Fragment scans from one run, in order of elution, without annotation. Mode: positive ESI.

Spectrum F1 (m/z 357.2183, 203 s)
99.045 : 32 | 116.045 : 30 | 123.117 : 46 | 153.022 : 33 | 163.030 : 52 |
166.016 : 37 | 170.055 : 32 | 171.068 : 38 | 173.972 : 41 | 177.038 : 31 |
194.050 : 30 | 196.053 : 33 | 196.770 : 30 | 206.036 : 51 | 208.031 : 45 |
216.125 : 56 | 225.955 : 30 | 229.031 : 54 | 231.012 : 58 | 242.150 : 30 |
261.007 : 100 | 263.004 : 44

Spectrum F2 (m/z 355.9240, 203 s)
64.055 : 24 | 99.045 : 26 | 110.098 : 21 | 123.119 : 22 | 130.068 : 25 |
132.057 : 21 | 143.094 : 48 | 159.063 : 37 | 161.015 : 21 | 181.103 : 22 |
194.058 : 24 | 196.045 : 23 | 202.103 : 21 | 206.035 : 25 | 216.122 : 28 |
229.016 : 24 | 229.131 : 23 | 241.002 : 26 | 253.822 : 28 | 261.008 : 100 |
262.021 : 28 | 324.219 : 27

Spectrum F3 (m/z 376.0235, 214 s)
54.900 : 21 | 102.090 : 19 | 109.962 : 18 | 128.062 : 36 | 130.067 : 76 |
131.049 : 30 | 132.058 : 86 | 133.063 : 27 | 140.153 : 20 | 145.154 : 21 |
163.031 : 25 | 170.058 : 56 | 188.030 : 20 | 193.138 : 20 | 205.030 : 33 |
206.036 : 82 | 208.035 : 20 | 210.063 : 27 | 230.066 : 18 | 241.004 : 100 |
243.002 : 46 | 296.966 : 18

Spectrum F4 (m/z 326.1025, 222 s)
128.112 : 24 | 144.977 : 25 | 151.963 : 28 | 158.054 : 24 | 159.051 : 21 |
168.035 : 21 | 170.805 : 22 | 171.070 : 26 | 174.866 : 22 | 198.071 : 24 |
202.062 : 25 | 206.060 : 33 | 209.082 : 22 | 213.052 : 21 | 225.082 : 21 |
227.071 : 32 | 243.063 : 21 | 246.072 : 48 | 247.067 : 28 | 274.064 : 43 |
306.094 : 100 | 326.098 : 26

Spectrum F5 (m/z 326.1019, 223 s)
128.064 : 17 | 167.067 : 15 | 171.056 : 17 | 177.049 : 22 | 178.081 : 16 |
181.089 : 15 | 185.040 : 15 | 198.069 : 23 | 199.085 : 31 | 200.086 : 16 |
208.077 : 18 | 215.201 : 15 | 226.067 : 15 | 227.074 : 51 | 243.059 : 19 |
246.071 : 22 | 270.062 : 15 | 271.821 : 16 | 274.059 : 16 | 282.253 : 17 |
305.828 : 16 | 306.093 : 100

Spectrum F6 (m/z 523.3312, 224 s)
100.078 : 15 | 128.107 : 9 | 134.060 : 9 | 142.122 : 13 | 146.056 : 7 |
148.078 : 7 | 158.101 : 7 | 160.073 : 15 | 170.103 : 7 | 171.057 : 7 |
172.078 : 8 | 174.087 : 8 | 184.182 : 7 | 197.116 : 8 | 202.113 : 8 |
227.174 : 8 | 233.128 : 20 | 271.159 : 9 | 275.174 : 100 | 276.177 : 39 |
277.188 : 11 | 369.176 : 9

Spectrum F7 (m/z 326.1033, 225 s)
111.111 : 13 | 128.060 : 11 | 135.040 : 11 | 169.175 : 15 | 173.086 : 12 |
174.974 : 11 | 177.940 : 13 | 196.957 : 11 | 199.077 : 17 | 200.081 : 16 |
212.042 : 11 | 221.086 : 11 | 224.947 : 12 | 227.069 : 27 | 244.072 : 21 |
245.954 : 11 | 246.069 : 49 | 247.078 : 11 | 254.981 : 12 | 256.060 : 12 |
306.091 : 100 | 307.095 : 15

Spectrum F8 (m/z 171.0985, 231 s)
44.999 : 9 | 89.038 : 17 | 94.903 : 13 | 97.968 : 21 | 100.105 : 17 |
115.983 : 16 | 116.049 : 100 | 117.050 : 16 | 125.916 : 16 | 140.040 : 5 |
140.943 : 16 | 144.042 : 28 | 145.037 : 8 | 153.042 : 16 | 157.964 : 20 |
166.050 : 9

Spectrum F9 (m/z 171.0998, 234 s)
90.100 : 23 | 102.886 : 20 | 108.049 : 21 | 108.957 : 19 | 115.052 : 19 |
116.049 : 100 | 117.050 : 18 | 131.062 : 17 | 144.044 : 72 | 145.046 : 24 |
153.040 : 9 | 160.079 : 24 | 163.060 : 20 | 169.079 : 18

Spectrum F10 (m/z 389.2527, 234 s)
94.029 : 38 | 126.090 : 41 | 149.014 : 38 | 149.019 : 36 | 149.027 : 70 |
184.999 : 25 | 191.030 : 18 | 195.065 : 27 | 208.030 : 47 | 219.097 : 27 |
219.117 : 25 | 251.157 : 27 | 253.192 : 48 | 255.090 : 37 | 259.066 : 19 |
261.085 : 26 | 280.834 : 30 | 283.043 : 39 | 294.191 : 38 | 318.867 : 20 |
383.196 : 26 | 389.253 : 100

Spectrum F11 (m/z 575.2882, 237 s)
114.091 : 17 | 140.967 : 12 | 141.012 : 14 | 195.115 : 11 | 201.141 : 13 |
253.132 : 11 | 270.033 : 15 | 277.084 : 10 | 284.857 : 11 | 286.913 : 12 |
287.052 : 13 | 299.133 : 100 | 299.199 : 12 | 300.134 : 14 | 300.833 : 11 |
301.137 : 11 | 319.113 : 13 | 364.001 : 13 | 384.124 : 11 | 419.871 : 14 |
447.813 : 17 | 493.376 : 12

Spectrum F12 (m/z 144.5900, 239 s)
113.949 : 20 | 115.052 : 33 | 116.050 : 100 | 116.079 : 23 | 117.052 : 30 |
141.055 : 55

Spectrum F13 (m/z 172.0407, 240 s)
83.050 : 5 | 85.998 : 8 | 89.021 : 7 | 89.038 : 6 | 102.120 : 7 |
109.841 : 9 | 116.002 : 5 | 116.049 : 100 | 117.050 : 5 | 118.054 : 5 |
127.044 : 5 | 128.044 : 5 | 128.838 : 6 | 130.070 : 5 | 141.050 : 5 |
141.069 : 5 | 143.059 : 5 | 144.044 : 18 | 145.054 : 8 | 149.045 : 5 |
153.045 : 6 | 172.038 : 11

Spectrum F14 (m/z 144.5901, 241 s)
93.008 : 34 | 116.050 : 100 | 117.048 : 24 | 133.980 : 34 | 140.040 : 25 |
141.054 : 17

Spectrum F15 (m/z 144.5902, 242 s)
89.042 : 23 | 114.051 : 14 | 116.050 : 100 | 117.059 : 16 | 118.041 : 14 |
127.042 : 17 | 140.044 : 22 | 141.054 : 15

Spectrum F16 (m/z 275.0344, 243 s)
117.067 : 25 | 128.057 : 11 | 131.085 : 24 | 141.071 : 15 | 143.086 : 10 |
154.078 : 11 | 169.100 : 25 | 178.078 : 45 | 179.083 : 14 | 189.072 : 7 |
190.078 : 9 | 191.085 : 100 | 193.101 : 8 | 202.077 : 10 | 203.085 : 12 |
204.091 : 29 | 205.096 : 9 | 217.102 : 16 | 218.110 : 8 | 219.117 : 67 |
247.155 : 7 | 250.159 : 23

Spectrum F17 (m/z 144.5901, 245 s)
114.046 : 18 | 114.988 : 11 | 115.912 : 10 | 115.948 : 9 | 116.050 : 100 |
117.050 : 19 | 118.060 : 13 | 118.920 : 12 | 120.117 : 11 | 125.905 : 15 |
127.041 : 22 | 128.051 : 19 | 134.057 : 18 | 140.051 : 21 | 143.023 : 13

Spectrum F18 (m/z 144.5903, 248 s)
82.021 : 11 | 89.044 : 11 | 97.989 : 12 | 104.050 : 5 | 115.056 : 11 |
116.050 : 100 | 117.050 : 11 | 127.062 : 11 | 128.046 : 9 | 134.055 : 13 |
140.047 : 9 | 141.059 : 12 | 142.061 : 24

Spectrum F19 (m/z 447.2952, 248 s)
123.115 : 11 | 147.118 : 13 | 154.140 : 10 | 196.910 : 9 | 211.906 : 12 |
215.021 : 10 | 245.290 : 11 | 258.163 : 7 | 273.715 : 10 | 276.898 : 11 |
280.850 : 13 | 285.002 : 15 | 304.907 : 10 | 328.864 : 16 | 359.266 : 9 |
362.847 : 15 | 389.275 : 14 | 445.285 : 9 | 447.296 : 100

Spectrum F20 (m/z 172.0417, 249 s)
90.043 : 4 | 116.049 : 100 | 117.053 : 9 | 144.045 : 20 | 145.051 : 6 |
153.046 : 5 | 172.040 : 11

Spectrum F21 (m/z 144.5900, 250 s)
81.031 : 14 | 88.079 : 10 | 90.031 : 12 | 114.053 : 10 | 115.052 : 5 |
115.882 : 16 | 115.976 : 11 | 116.048 : 100 | 117.053 : 12 | 118.058 : 8 |
128.050 : 13 | 129.037 : 8 | 140.051 : 11 | 141.060 : 11 | 142.047 : 12 |
143.056 : 13

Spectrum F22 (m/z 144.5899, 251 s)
46.004 : 6 | 47.042 : 6 | 89.038 : 7 | 90.881 : 5 | 92.091 : 7 |
96.977 : 7 | 101.043 : 8 | 108.898 : 8 | 114.046 : 7 | 115.056 : 6 |
115.905 : 8 | 116.049 : 100 | 117.056 : 25 | 123.994 : 7 | 127.054 : 5 |
128.050 : 7 | 129.044 : 5 | 130.059 : 7 | 134.054 : 5 | 140.049 : 10 |
141.056 : 11

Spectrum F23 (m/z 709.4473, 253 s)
158.961 : 11 | 198.070 : 11 | 233.113 : 10 | 278.189 : 12 | 279.199 : 12 |
282.046 : 11 | 305.178 : 9 | 309.130 : 10 | 322.010 : 9 | 342.052 : 10 |
347.192 : 9 | 364.069 : 10 | 366.217 : 100 | 367.219 : 35 | 368.225 : 12 |
369.237 : 10 | 408.195 : 12 | 426.015 : 12 | 476.824 : 13 | 516.755 : 9 |
521.276 : 15 | 686.241 : 10

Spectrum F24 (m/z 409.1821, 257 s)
105.070 : 43 | 117.068 : 59 | 119.084 : 69 | 121.065 : 100 | 128.065 : 56 |
135.080 : 42 | 147.079 : 80 | 161.095 : 64 | 171.081 : 72 | 172.082 : 62 |
173.097 : 86 | 185.094 : 51 | 209.095 : 68 | 213.125 : 48 | 222.100 : 52 |
235.110 : 42 | 237.119 : 58 | 238.136 : 50 | 239.142 : 90 | 249.122 : 67 |
277.158 : 53 | 279.169 : 88

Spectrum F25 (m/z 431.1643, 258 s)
103.039 : 18 | 110.981 : 22 | 202.110 : 32 | 237.135 : 17 | 245.152 : 26 |
250.161 : 22 | 281.147 : 17 | 286.182 : 24 | 291.163 : 22 | 313.199 : 20 |
320.914 : 17 | 342.236 : 20 | 343.412 : 20 | 350.150 : 17 | 353.386 : 19 |
354.053 : 21 | 359.040 : 22 | 377.175 : 20 | 380.155 : 33 | 389.133 : 20 |
395.183 : 100 | 396.185 : 18

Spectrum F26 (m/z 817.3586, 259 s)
147.083 : 39 | 171.114 : 28 | 185.099 : 26 | 237.134 : 22 | 239.144 : 28 |
255.135 : 25 | 263.136 : 28 | 274.132 : 33 | 277.156 : 48 | 279.176 : 43 |
280.173 : 25 | 291.177 : 51 | 307.166 : 29 | 319.166 : 31 | 320.170 : 24 |
337.182 : 33 | 338.185 : 24 | 355.187 : 55 | 391.166 : 100 | 392.164 : 23 |
393.158 : 52 | 395.187 : 28

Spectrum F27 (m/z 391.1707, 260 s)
94.856 : 37 | 104.072 : 35 | 108.055 : 41 | 131.089 : 43 | 147.083 : 100 |
149.028 : 75 | 159.076 : 49 | 165.071 : 36 | 171.077 : 35 | 185.095 : 35 |
203.082 : 35 | 203.196 : 37 | 213.128 : 37 | 223.102 : 36 | 231.118 : 44 |
235.053 : 38 | 243.119 : 41 | 248.131 : 42 | 251.119 : 47 | 263.140 : 40 |
263.935 : 36 | 289.156 : 70

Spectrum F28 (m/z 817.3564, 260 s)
147.081 : 20 | 151.074 : 15 | 171.082 : 24 | 173.093 : 16 | 237.126 : 22 |
239.141 : 22 | 263.137 : 21 | 277.157 : 26 | 279.172 : 59 | 280.173 : 21 |
289.153 : 15 | 291.174 : 17 | 295.166 : 16 | 297.187 : 20 | 307.169 : 17 |
309.184 : 19 | 319.171 : 32 | 337.180 : 42 | 355.190 : 33 | 391.164 : 100 |
392.170 : 32 | 393.168 : 37

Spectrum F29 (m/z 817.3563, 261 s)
119.085 : 21 | 135.076 : 20 | 147.078 : 39 | 171.083 : 31 | 185.095 : 24 |
223.117 : 24 | 225.127 : 28 | 237.125 : 25 | 239.142 : 26 | 261.126 : 24 |
263.141 : 30 | 267.169 : 19 | 277.154 : 19 | 279.172 : 54 | 280.180 : 20 |
307.169 : 23 | 319.170 : 28 | 337.175 : 26 | 338.192 : 22 | 391.165 : 100 |
392.169 : 44 | 393.156 : 45

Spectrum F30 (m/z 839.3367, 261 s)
153.057 : 6 | 185.091 : 7 | 303.137 : 7 | 319.874 : 6 | 369.302 : 7 |
377.181 : 7 | 395.184 : 100 | 396.182 : 33 | 406.391 : 8 | 409.132 : 7 |
410.696 : 7 | 413.204 : 8 | 427.128 : 7 | 430.925 : 7 | 431.155 : 22 |
432.153 : 10 | 433.156 : 9 | 449.172 : 8 | 451.168 : 8 | 494.247 : 8 |
570.238 : 7 | 615.380 : 8

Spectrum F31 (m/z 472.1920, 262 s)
102.094 : 16 | 112.078 : 18 | 183.036 : 16 | 183.082 : 16 | 220.885 : 16 |
223.115 : 16 | 258.125 : 20 | 269.160 : 19 | 282.701 : 15 | 283.130 : 18 |
313.195 : 16 | 359.160 : 16 | 369.184 : 16 | 370.719 : 15 | 373.037 : 16 |
380.163 : 24 | 381.170 : 26 | 395.182 : 100 | 396.188 : 66 | 399.185 : 17 |
413.192 : 24 | 413.201 : 22

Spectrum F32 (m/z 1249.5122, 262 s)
62.062 : 36 | 237.120 : 41 | 254.915 : 48 | 331.127 : 33 | 334.118 : 56 |
335.167 : 50 | 345.229 : 42 | 391.110 : 39 | 395.182 : 100 | 396.195 : 36 |
411.180 : 46 | 423.037 : 40 | 431.155 : 73 | 433.181 : 53 | 449.161 : 43 |
564.823 : 40 | 569.530 : 44 | 634.555 : 37 | 764.023 : 34 | 764.980 : 40 |
801.287 : 46 | 841.337 : 44

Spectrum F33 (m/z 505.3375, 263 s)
136.078 : 5 | 190.879 : 7 | 251.055 : 6 | 251.172 : 6 | 274.948 : 7 |
287.048 : 12 | 287.966 : 5 | 294.863 : 6 | 306.030 : 6 | 313.206 : 7 |
323.228 : 5 | 325.113 : 6 | 337.108 : 7 | 384.471 : 9 | 395.193 : 10 |
396.846 : 7 | 440.973 : 6 | 447.223 : 7 | 456.909 : 8 | 464.865 : 5 |
487.311 : 7 | 505.336 : 100

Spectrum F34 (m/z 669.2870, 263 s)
76.083 : 26 | 219.951 : 20 | 237.102 : 17 | 237.148 : 25 | 257.121 : 16 |
261.110 : 100 | 261.162 : 20 | 262.123 : 22 | 288.828 : 18 | 305.129 : 24 |
366.961 : 19 | 376.126 : 18 | 391.165 : 21 | 403.172 : 19 | 430.879 : 21 |
447.892 : 28 | 476.824 : 20 | 481.835 : 19 | 493.221 : 18 | 509.181 : 18 |
562.847 : 21 | 638.115 : 18

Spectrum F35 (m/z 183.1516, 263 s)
69.016 : 41 | 100.925 : 32 | 115.054 : 39 | 121.090 : 30 | 126.967 : 100 |
155.061 : 46 | 168.069 : 26

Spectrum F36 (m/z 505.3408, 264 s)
83.972 : 4 | 184.007 : 3 | 196.086 : 4 | 200.070 : 5 | 234.952 : 4 |
236.003 : 4 | 241.121 : 4 | 255.169 : 4 | 271.933 : 4 | 294.146 : 4 |
299.010 : 4 | 312.801 : 4 | 322.134 : 4 | 351.074 : 4 | 401.846 : 4 |
404.728 : 4 | 408.002 : 4 | 426.100 : 4 | 448.292 : 4 | 453.982 : 4 |
465.200 : 4 | 505.333 : 100

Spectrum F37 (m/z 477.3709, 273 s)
88.867 : 8 | 123.111 : 8 | 175.034 : 9 | 196.901 : 10 | 199.058 : 9 |
199.918 : 7 | 202.059 : 8 | 205.857 : 7 | 214.924 : 7 | 250.178 : 100 |
251.132 : 19 | 251.183 : 15 | 268.997 : 7 | 269.085 : 6 | 279.115 : 9 |
321.863 : 7 | 324.697 : 10 | 329.073 : 6 | 407.194 : 6 | 413.140 : 11 |
475.278 : 8 | 475.327 : 10

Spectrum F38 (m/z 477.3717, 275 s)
140.941 : 12 | 143.967 : 11 | 146.064 : 14 | 149.031 : 13 | 189.077 : 10 |
226.748 : 15 | 247.173 : 10 | 250.101 : 10 | 250.177 : 100 | 251.119 : 24 |
251.177 : 32 | 252.173 : 11 | 255.204 : 11 | 264.184 : 10 | 267.094 : 13 |
280.020 : 10 | 312.882 : 13 | 314.864 : 11 | 324.389 : 10 | 332.207 : 14 |
375.817 : 12 | 398.037 : 10

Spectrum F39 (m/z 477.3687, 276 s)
92.895 : 4 | 151.111 : 6 | 153.082 : 6 | 153.136 : 4 | 194.996 : 6 |
213.157 : 7 | 238.031 : 6 | 238.127 : 5 | 241.199 : 5 | 250.089 : 5 |
250.177 : 100 | 251.124 : 24 | 251.177 : 14 | 252.135 : 5 | 281.148 : 6 |
332.215 : 5 | 405.413 : 4

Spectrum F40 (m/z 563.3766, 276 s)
148.812 : 8 | 156.955 : 7 | 180.105 : 7 | 240.096 : 6 | 250.174 : 10 |
272.104 : 11 | 284.142 : 10 | 305.143 : 9 | 307.969 : 8 | 310.026 : 8 |
317.103 : 8 | 335.218 : 7 | 336.166 : 8 | 341.234 : 6 | 389.247 : 7 |
397.065 : 8 | 403.468 : 8 | 432.017 : 6 | 448.032 : 10 | 458.136 : 9 |
561.324 : 9 | 563.373 : 100

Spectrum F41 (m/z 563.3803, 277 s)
140.075 : 4 | 163.111 : 5 | 262.167 : 5 | 263.981 : 5 | 279.109 : 5 |
303.203 : 7 | 327.858 : 4 | 338.103 : 5 | 341.236 : 5 | 343.829 : 5 |
371.263 : 5 | 372.088 : 5 | 378.996 : 5 | 394.942 : 4 | 403.728 : 5 |
409.008 : 5 | 431.260 : 5 | 434.179 : 5 | 482.993 : 5 | 523.496 : 4 |
559.755 : 5 | 563.373 : 100

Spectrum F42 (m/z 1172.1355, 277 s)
173.081 : 19 | 247.148 : 24 | 250.176 : 23 | 251.123 : 100 | 252.123 : 19 |
478.294 : 35 | 549.957 : 16 | 683.725 : 12 | 706.657 : 12 | 710.769 : 19 |
713.908 : 16 | 757.841 : 17 | 777.545 : 23 | 790.944 : 17 | 799.402 : 19 |
803.002 : 13 | 823.811 : 14 | 836.841 : 12 | 851.965 : 17 | 895.694 : 14 |
919.945 : 24 | 978.735 : 17

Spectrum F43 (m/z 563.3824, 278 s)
94.949 : 2 | 155.063 : 2 | 183.090 : 2 | 201.195 : 2 | 251.302 : 2 |
271.149 : 3 | 306.887 : 3 | 312.161 : 3 | 331.213 : 5 | 337.104 : 2 |
351.152 : 2 | 371.253 : 3 | 372.073 : 3 | 386.914 : 5 | 396.862 : 3 |
420.793 : 3 | 439.349 : 3 | 487.347 : 3 | 490.943 : 2 | 492.148 : 2 |
531.967 : 2 | 563.375 : 100

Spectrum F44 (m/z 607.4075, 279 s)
95.060 : 13 | 129.062 : 20 | 218.031 : 19 | 259.136 : 23 | 263.169 : 15 |
264.896 : 14 | 294.867 : 14 | 311.057 : 24 | 346.895 : 22 | 349.699 : 25 |
369.884 : 18 | 375.235 : 26 | 376.435 : 33 | 417.020 : 21 | 423.827 : 16 |
428.841 : 16 | 457.854 : 28 | 479.413 : 22 | 517.750 : 22 | 524.001 : 17 |
560.753 : 18 | 607.408 : 100

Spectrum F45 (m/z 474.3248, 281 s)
93.014 : 7 | 176.827 : 7 | 180.014 : 6 | 183.112 : 8 | 235.902 : 6 |
243.159 : 7 | 247.131 : 12 | 247.170 : 8 | 249.129 : 8 | 250.178 : 100 |
251.189 : 12 | 255.150 : 6 | 257.958 : 6 | 260.201 : 6 | 276.151 : 8 |
281.909 : 7 | 311.834 : 6 | 313.199 : 6 | 320.087 : 6 | 332.857 : 8 |
363.067 : 6 | 371.881 : 6

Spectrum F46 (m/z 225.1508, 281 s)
60.021 : 23 | 105.075 : 23 | 106.081 : 21 | 109.063 : 46 | 121.100 : 39 |
123.079 : 21 | 129.069 : 24 | 131.064 : 22 | 133.104 : 23 | 135.045 : 44 |
137.095 : 24 | 138.141 : 22 | 139.038 : 30 | 149.065 : 22 | 149.104 : 26 |
165.125 : 23 | 168.087 : 24 | 175.939 : 25 | 177.092 : 69 | 178.090 : 24 |
195.102 : 100 | 210.120 : 31

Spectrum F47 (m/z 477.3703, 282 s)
91.114 : 15 | 101.057 : 17 | 131.968 : 14 | 158.964 : 14 | 185.113 : 19 |
207.898 : 17 | 231.127 : 16 | 250.176 : 100 | 251.119 : 14 | 251.179 : 30 |
280.874 : 17 | 283.200 : 17 | 318.203 : 14 | 342.885 : 13 | 371.221 : 14 |
378.868 : 14 | 387.662 : 24 | 396.811 : 14 | 415.101 : 13 | 426.113 : 16 |
437.233 : 15 | 475.285 : 31

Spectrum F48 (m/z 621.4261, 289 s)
196.134 : 64 | 264.187 : 61 | 268.710 : 59 | 271.116 : 70 | 297.103 : 68 |
344.970 : 79 | 353.162 : 55 | 355.203 : 93 | 374.830 : 63 | 382.962 : 80 |
389.270 : 100 | 405.164 : 45 | 439.896 : 70 | 444.189 : 59 | 451.941 : 52 |
467.117 : 70 | 475.161 : 73 | 475.799 : 66 | 496.835 : 46 | 533.796 : 57 |
569.416 : 46 | 619.355 : 46

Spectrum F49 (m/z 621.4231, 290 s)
120.989 : 8 | 139.078 : 6 | 143.000 : 6 | 227.051 : 6 | 290.909 : 9 |
294.208 : 7 | 302.161 : 8 | 345.122 : 5 | 408.900 : 9 | 415.916 : 6 |
426.866 : 7 | 429.279 : 6 | 471.779 : 7 | 517.158 : 7 | 529.392 : 5 |
530.372 : 5 | 550.312 : 7 | 577.166 : 6 | 593.635 : 6 | 608.989 : 5 |
617.392 : 5 | 621.417 : 100

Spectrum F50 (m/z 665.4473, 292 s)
159.114 : 35 | 188.885 : 44 | 193.038 : 45 | 235.914 : 41 | 281.972 : 40 |
298.865 : 38 | 339.898 : 39 | 346.928 : 54 | 351.190 : 46 | 368.889 : 47 |
376.289 : 40 | 380.008 : 46 | 383.152 : 51 | 446.870 : 44 | 470.901 : 45 |
471.290 : 51 | 495.264 : 47 | 537.809 : 35 | 551.334 : 41 | 552.049 : 40 |
603.421 : 37 | 665.439 : 100

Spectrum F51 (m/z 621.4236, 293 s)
124.993 : 1 | 171.015 : 2 | 209.047 : 2 | 215.055 : 2 | 271.149 : 1 |
281.160 : 2 | 301.299 : 1 | 338.970 : 2 | 399.973 : 2 | 429.294 : 3 |
438.223 : 2 | 451.196 : 2 | 468.834 : 2 | 471.303 : 2 | 480.063 : 2 |
488.683 : 1 | 497.420 : 2 | 504.986 : 1 | 582.455 : 1 | 591.957 : 2 |
605.368 : 2 | 621.419 : 100

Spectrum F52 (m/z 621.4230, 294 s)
195.073 : 2 | 255.153 : 2 | 257.882 : 3 | 272.087 : 2 | 311.366 : 2 |
313.164 : 2 | 331.204 : 3 | 344.907 : 2 | 355.181 : 2 | 392.836 : 2 |
400.212 : 2 | 407.395 : 2 | 519.305 : 2 | 538.312 : 2 | 545.392 : 3 |
565.514 : 2 | 567.115 : 2 | 574.037 : 2 | 617.979 : 2 | 619.232 : 2 |
619.455 : 2 | 621.418 : 100

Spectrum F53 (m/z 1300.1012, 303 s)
379.085 : 100 | 380.091 : 24 | 381.231 : 23 | 398.085 : 24 | 431.240 : 29 |
451.201 : 21 | 484.991 : 22 | 496.161 : 27 | 528.211 : 25 | 528.984 : 21 |
582.173 : 20 | 607.167 : 20 | 621.850 : 28 | 665.292 : 22 | 780.228 : 35 |
811.144 : 24 | 901.075 : 22 | 943.977 : 22 | 978.617 : 22 | 1093.583 : 20 |
1160.026 : 24 | 1168.950 : 22

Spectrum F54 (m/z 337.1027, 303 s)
141.071 : 16 | 157.022 : 17 | 167.072 : 26 | 180.080 : 24 | 198.090 : 16 |
210.088 : 16 | 212.086 : 58 | 217.044 : 18 | 226.087 : 42 | 229.092 : 26 |
230.081 : 23 | 232.092 : 100 | 233.098 : 25 | 236.076 : 33 | 240.105 : 22 |
258.069 : 47 | 260.089 : 22 | 267.914 : 18 | 270.090 : 27 | 276.083 : 58 |
290.101 : 40 | 291.082 : 17

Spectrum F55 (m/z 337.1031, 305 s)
77.978 : 15 | 80.972 : 15 | 180.082 : 18 | 192.063 : 15 | 193.077 : 15 |
211.089 : 15 | 212.090 : 52 | 224.184 : 14 | 226.083 : 40 | 228.083 : 15 |
230.074 : 25 | 231.084 : 19 | 232.092 : 47 | 241.088 : 22 | 256.080 : 43 |
258.074 : 51 | 259.076 : 28 | 260.095 : 17 | 276.082 : 100 | 277.089 : 23 |
290.100 : 79 | 291.108 : 27

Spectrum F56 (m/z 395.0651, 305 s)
123.093 : 27 | 158.114 : 23 | 170.054 : 32 | 171.054 : 25 | 173.070 : 25 |
186.056 : 25 | 194.085 : 25 | 208.068 : 25 | 208.944 : 25 | 212.093 : 29 |
228.075 : 25 | 230.084 : 58 | 232.089 : 74 | 233.095 : 25 | 255.067 : 24 |
257.078 : 23 | 272.064 : 24 | 276.081 : 78 | 277.070 : 35 | 290.102 : 100 |
291.116 : 36 | 379.282 : 27

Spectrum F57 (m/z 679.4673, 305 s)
137.141 : 4 | 176.113 : 3 | 187.092 : 3 | 211.090 : 3 | 224.885 : 4 |
230.075 : 4 | 232.099 : 4 | 233.104 : 5 | 240.102 : 4 | 257.971 : 5 |
267.048 : 4 | 267.097 : 3 | 320.244 : 4 | 321.121 : 4 | 321.217 : 4 |
347.043 : 3 | 437.186 : 3 | 605.573 : 4 | 610.580 : 3 | 611.047 : 3 |
645.476 : 5 | 679.460 : 100

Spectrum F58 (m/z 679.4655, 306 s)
132.987 : 2 | 215.058 : 2 | 225.859 : 2 | 228.060 : 2 | 232.095 : 3 |
266.080 : 3 | 277.846 : 2 | 291.103 : 3 | 293.061 : 3 | 294.112 : 2 |
298.095 : 3 | 323.254 : 4 | 328.178 : 4 | 329.120 : 3 | 369.271 : 2 |
382.378 : 2 | 420.503 : 3 | 439.257 : 3 | 509.963 : 3 | 520.707 : 2 |
561.253 : 2 | 679.461 : 100

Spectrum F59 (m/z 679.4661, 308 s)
95.083 : 2 | 155.070 : 3 | 173.091 : 2 | 265.075 : 2 | 307.704 : 3 |
325.024 : 3 | 325.071 : 2 | 356.089 : 2 | 362.666 : 2 | 373.033 : 2 |
377.179 : 5 | 395.444 : 2 | 401.926 : 3 | 413.164 : 2 | 473.401 : 2 |
480.115 : 2 | 490.599 : 2 | 495.031 : 2 | 515.484 : 2 | 522.963 : 2 |
640.878 : 2 | 679.460 : 100

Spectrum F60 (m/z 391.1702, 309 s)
105.073 : 40 | 121.065 : 31 | 121.096 : 32 | 131.088 : 34 | 135.040 : 32 |
147.079 : 100 | 149.020 : 55 | 151.076 : 43 | 158.076 : 32 | 161.094 : 58 |
171.080 : 99 | 172.085 : 51 | 173.090 : 53 | 177.095 : 42 | 179.110 : 34 |
221.086 : 32 | 233.040 : 38 | 248.122 : 33 | 266.038 : 38 | 287.149 : 42 |
324.106 : 31 | 336.118 : 36

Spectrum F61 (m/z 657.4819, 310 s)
233.165 : 29 | 257.118 : 25 | 264.194 : 35 | 267.198 : 42 | 289.058 : 35 |
314.885 : 34 | 315.118 : 38 | 324.880 : 26 | 336.158 : 26 | 406.997 : 32 |
431.177 : 32 | 437.182 : 100 | 438.194 : 29 | 439.795 : 42 | 448.023 : 15 |
474.805 : 38 | 510.507 : 21 | 510.539 : 8 | 545.991 : 52 | 570.109 : 26 |
606.799 : 36 | 655.339 : 34

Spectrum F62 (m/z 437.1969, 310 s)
120.082 : 25 | 145.032 : 25 | 177.070 : 27 | 197.086 : 31 | 203.105 : 32 |
219.090 : 26 | 220.135 : 28 | 234.900 : 31 | 249.984 : 25 | 252.265 : 28 |
282.310 : 26 | 287.001 : 26 | 288.115 : 24 | 303.118 : 100 | 312.987 : 29 |
316.866 : 25 | 320.953 : 32 | 326.130 : 25 | 355.087 : 25 | 393.112 : 60 |
408.762 : 25 | 415.096 : 26

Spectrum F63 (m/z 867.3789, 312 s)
147.867 : 5 | 275.033 : 5 | 307.710 : 6 | 313.361 : 6 | 317.000 : 5 |
329.929 : 5 | 349.412 : 6 | 398.923 : 6 | 424.147 : 6 | 437.192 : 9 |
450.440 : 5 | 450.736 : 6 | 453.012 : 5 | 453.091 : 5 | 453.167 : 100 |
454.166 : 51 | 455.169 : 25 | 456.179 : 9 | 459.167 : 5 | 493.004 : 5 |
559.905 : 5 | 607.657 : 5

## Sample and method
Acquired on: maXis
Preparation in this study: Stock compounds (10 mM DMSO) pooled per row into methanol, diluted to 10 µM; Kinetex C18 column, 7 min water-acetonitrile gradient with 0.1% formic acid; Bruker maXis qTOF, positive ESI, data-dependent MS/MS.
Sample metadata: dose: 10 µM; extract: methanol; run type: standard
Data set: NIH Pharmacologically Active Library
Repository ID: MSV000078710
